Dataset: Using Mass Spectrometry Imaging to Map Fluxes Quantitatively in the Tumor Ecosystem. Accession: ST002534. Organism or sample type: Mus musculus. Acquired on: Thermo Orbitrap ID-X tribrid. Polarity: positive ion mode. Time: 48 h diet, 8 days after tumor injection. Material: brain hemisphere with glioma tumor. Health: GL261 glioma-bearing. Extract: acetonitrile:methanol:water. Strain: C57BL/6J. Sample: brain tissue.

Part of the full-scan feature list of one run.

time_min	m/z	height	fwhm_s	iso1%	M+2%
9.40	178.975	1.5e4	43	-	-
9.40	121.966	1.2e4	8	-	-
9.40	91.054	3.2e3	64	-	-
9.40	122.071	3.0e3	17	-	-
9.40	155.070	2.8e3	19	-	-
9.43	112.051	9.2e3	23	-	-
9.43	132.077	7.8e3	6	-	-
9.43	214.927	5.6e3	75	-	-
9.43	157.028	5.6e3	31	-	-
9.43	234.077	3.8e3	18	-	-
9.43	134.012	3.2e3	29	-	-
9.43	193.133	2.5e3	15	-	-
9.43	195.088	2.2e3	19	-	-
9.46	81.045	6.0e4	25	-	-
9.46	104.037	1.4e4	39	-	-
9.46	177.975	1.4e4	27	-	-
9.46	175.144	9.9e3	10	-	-
9.46	123.080	6.0e3	37	-	-
9.46	113.107	5.6e3	10	-	-
9.46	116.002	4.0e3	8	-	-
9.46	214.647	4.0e3	14	-	-
9.46	203.139	3.8e3	102	-	-
9.46	147.113	2.4e3	10	-	-
9.49	152.071	7.2e3	27	-	-
9.49	115.087	6.5e3	19	-	-
9.49	97.991	5.3e3	6	-	-
9.49	222.149	3.7e3	147	-	-
9.49	172.116	3.7e3	119	-	-
9.49	152.057	3.0e3	35	-	-
9.49	236.909	2.2e3	14	-	-
9.53	528.887	4.4e3	31	-	-
9.56	145.134	1.2e4	31	-	-
9.56	93.040	9.5e3	25	-	-
9.56	83.060	8.9e3	27	-	-
9.56	93.045	7.1e3	25	-	-
9.56	152.082	4.1e3	62	-	-
9.56	111.092	3.7e3	31	-	-
9.56	74.060	2.6e3	31	-	-
9.59	352.928	5.0e4	82	-	-
9.59	394.891	4.5e4	277	-	-
